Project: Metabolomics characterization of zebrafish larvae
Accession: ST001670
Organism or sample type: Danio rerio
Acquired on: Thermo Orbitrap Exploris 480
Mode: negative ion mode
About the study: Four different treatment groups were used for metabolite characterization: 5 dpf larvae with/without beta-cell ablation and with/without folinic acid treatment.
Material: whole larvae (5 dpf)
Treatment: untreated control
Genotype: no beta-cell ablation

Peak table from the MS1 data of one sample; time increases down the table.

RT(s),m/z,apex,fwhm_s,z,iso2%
541,139.976,2.3e5,2,-,-
542,134.047,1.1e5,5,-,-
542,180.931,6.1e4,12,-,-
544,224.978,6.7e4,6,-,-
544,289.995,6.4e4,9,-,-
544,294.903,6.9e4,5,-,-
545,83.025,1.9e5,9,-,-
545,330.880,1.4e5,7,-,-
545,772.769,7.9e4,3,-,-
545,112.015,5.6e4,58,-,-
546,156.982,5.6e5,4,-,-
546,452.902,2.5e5,5,-,-
546,410.909,2.3e5,6,-,-
546,508.887,1.8e5,7,-,-
546,492.873,1.8e5,6,-,-
546,312.933,1.5e5,10,-,-
546,770.772,1.2e5,14,-,-
546,130.958,1.2e5,14,-,-
546,156.941,1.2e5,16,-,-
546,292.924,1.0e5,9,-,-
546,114.980,1.0e5,8,-,-
546,436.926,8.5e4,6,-,-
546,396.894,8.2e4,9,-,-
546,606.862,7.5e4,9,-,-
546,127.958,7.2e4,10,-,-
546,141.979,7.1e4,4,-,-
546,390.901,6.9e4,5,-,-
546,409.915,6.6e4,11,-,-
546,146.025,6.0e4,8,-,-
547,118.016,6.6e4,9,-,-
547,158.970,1.2e5,6,-,-
547,126.955,8.3e4,12,-,-
547,97.978,7.0e4,9,-,-
547,258.964,6.6e4,5,-,-
547,485.069,5.5e4,12,-,-
548,321.914,6.0e5,9,-,-
548,237.953,5.8e5,5,-,-
548,408.911,5.6e5,6,-,-
548,842.829,5.1e5,5,1,78
548,454.918,5.1e5,7,-,-
548,419.891,4.8e5,9,-,-
548,629.861,4.8e5,7,-,-
548,506.888,4.7e5,5,-,-
548,434.948,4.6e5,6,1,28
548,356.940,4.4e5,5,-,-
548,618.845,4.3e5,9,1,46
548,552.896,3.9e5,9,-,-
548,122.960,3.5e5,5,-,-
548,517.868,3.2e5,5,-,-
548,686.811,3.0e5,10,1,63
548,650.874,2.9e5,3,1,-
548,828.814,2.9e5,9,1,84
548,727.837,2.9e5,3,-,-
548,532.925,2.6e5,5,-,-
548,631.859,2.3e5,8,-,-
548,394.896,2.3e5,11,-,-
548,825.815,2.2e5,5,-,-
548,615.845,2.1e5,7,-,-
548,784.788,1.9e5,7,-,-
548,729.836,1.7e5,5,-,-
548,325.908,1.7e5,7,-,-
548,93.021,1.6e5,16,-,-
548,786.786,1.6e5,3,-,-
548,672.796,1.6e5,3,-,-
548,588.834,1.5e5,7,-,-
548,636.858,1.4e5,9,-,-
548,734.835,1.4e5,4,-,-
548,421.889,1.4e5,10,-,-
548,717.820,1.3e5,5,-,-
548,323.912,1.3e5,9,-,-
548,102.020,1.3e5,9,-,-
548,521.867,1.2e5,3,-,-
548,318.914,1.2e5,6,-,-
548,882.763,1.2e5,9,-,-
548,71.876,1.2e5,3,-,-
548,715.821,1.2e5,9,-,-
548,80.002,1.1e5,7,-,-
548,884.763,1.1e5,11,-,-
548,342.925,1.1e5,9,-,-
548,121.016,1.1e5,7,-,-
548,604.865,1.1e5,11,-,-
548,713.821,1.0e5,9,-,-
548,145.969,9.9e4,7,-,-
548,518.909,8.9e4,14,-,-
548,846.828,7.8e4,7,-,-
548,728.879,7.5e4,3,-,-
548,405.875,7.2e4,10,-,-
548,617.843,7.1e4,9,-,-
548,135.042,7.0e4,14,-,-
549,339.924,3.7e5,7,-,-
549,129.955,3.1e5,14,-,-
549,120.032,2.8e5,14,-,-
549,748.849,2.0e5,5,-,-
549,428.856,1.6e5,11,-,-
549,814.798,1.5e5,8,-,-
549,718.820,1.1e5,7,-,-
549,241.948,1.0e5,11,-,-
549,112.999,7.3e4,6,-,-
549,88.237,6.7e4,9,-,-
549,494.871,6.7e4,11,-,-
549,604.829,9.3e4,7,-,-
549,702.805,5.4e4,9,-,-
550,217.066,6.5e4,11,-,-
551,437.908,5.7e5,9,-,-
551,535.884,4.1e5,9,-,-
551,424.889,3.6e5,9,-,-
551,522.866,3.4e5,7,-,-
551,326.912,3.0e5,12,-,-
551,226.937,3.0e5,12,-,-
551,716.821,2.6e5,5,-,-
551,538.880,2.3e5,5,-,-
551,440.903,2.1e5,9,-,-
551,408.875,1.8e5,7,-,-
551,423.888,1.6e5,9,-,-
551,310.898,1.4e5,10,-,-
551,811.799,1.3e5,8,-,-
551,519.866,1.3e5,9,-,-
551,506.852,1.2e5,5,-,-
551,341.931,1.2e5,8,-,-
551,827.814,1.2e5,8,-,-
551,630.901,1.2e5,11,-,-
551,223.937,1.2e5,10,-,-
551,674.793,1.1e5,11,-,-
551,813.798,1.1e5,7,-,-
551,574.818,8.5e4,11,-,-
551,239.951,8.1e4,10,-,-
551,772.770,7.9e4,5,-,-
551,70.319,7.5e4,7,-,-
551,307.898,7.1e4,11,-,-
551,526.833,6.4e4,18,-,-
553,390.901,5.8e4,12,-,-
553,145.969,7.1e4,10,-,-
554,75.009,1.3e5,18,-,-
554,144.979,1.2e5,13,-,-
555,156.983,3.5e5,9,-,-
555,86.025,5.5e4,14,-,-
558,125.960,4.2e5,7,-,-
558,485.069,6.9e4,5,-,-
559,194.947,2.3e5,9,-,-
559,201.017,4.3e5,22,-,-
559,296.919,1.4e5,11,-,-
559,252.039,9.2e4,8,-,-
559,392.880,5.7e4,10,-,-
561,119.035,3.5e5,19,-,-
561,114.980,1.0e5,6,-,-
561,294.903,7.1e4,8,-,-
561,124.002,3.2e5,5,-,-
561,187.001,1.0e5,12,-,-
562,96.970,4.7e5,7,-,-
562,112.052,1.6e5,22,-,-
563,154.062,5.4e5,10,-,-
563,109.986,1.1e5,3,-,-
563,406.917,7.9e4,4,-,-
563,490.915,6.1e4,3,-,-
563,85.004,5.5e5,5,-,-
563,420.932,2.2e5,5,-,-
563,103.015,1.7e5,59,-,-
563,294.961,1.1e5,5,-,-
563,117.046,9.8e4,72,-,-
563,392.937,8.6e4,5,-,-
563,319.956,7.5e4,6,-,-
563,378.922,6.6e4,3,-,-
564,322.955,4.0e5,5,1,16
564,75.009,1.3e5,14,-,-
564,308.940,9.2e4,5,-,-
565,109.986,5.5e5,3,-,-
565,96.970,3.8e5,10,-,-
565,224.978,3.7e5,7,-,-
565,404.958,3.5e5,5,1,14
565,516.951,1.4e5,4,-,-
565,376.964,1.4e5,5,-,-
565,502.935,1.2e5,3,-,-
565,390.943,8.8e4,5,-,-
565,196.983,7.5e4,11,-,-
565,264.971,6.7e4,12,-,-
565,598.954,6.4e4,5,-,-
565,210.963,6.2e4,4,-,-
565,401.959,5.9e4,3,-,-
565,362.948,5.8e4,7,-,-
565,584.938,5.5e4,7,-,-
565,292.966,2.0e5,9,-,-
565,458.967,7.0e4,9,-,-
565,472.946,6.6e4,5,-,-
567,85.004,4.9e5,7,-,-
567,106.986,3.2e5,12,-,-
567,83.025,3.1e5,3,-,-
567,500.977,3.1e5,8,1,16
567,121.030,2.8e5,55,1,-
567,141.024,2.4e5,7,-,-
567,278.987,1.9e5,9,-,-
567,106.041,1.7e5,3,-,-
567,109.041,1.2e5,3,-,-
567,746.987,6.4e4,7,-,-
567,78.959,5.7e4,15,-,-
567,636.952,5.4e4,5,-,-
568,178.973,2.7e5,17,-,-
568,143.021,2.6e5,11,-,-
568,360.989,2.5e5,9,-,-
568,374.969,2.4e5,10,-,-
568,486.961,2.3e5,5,-,-
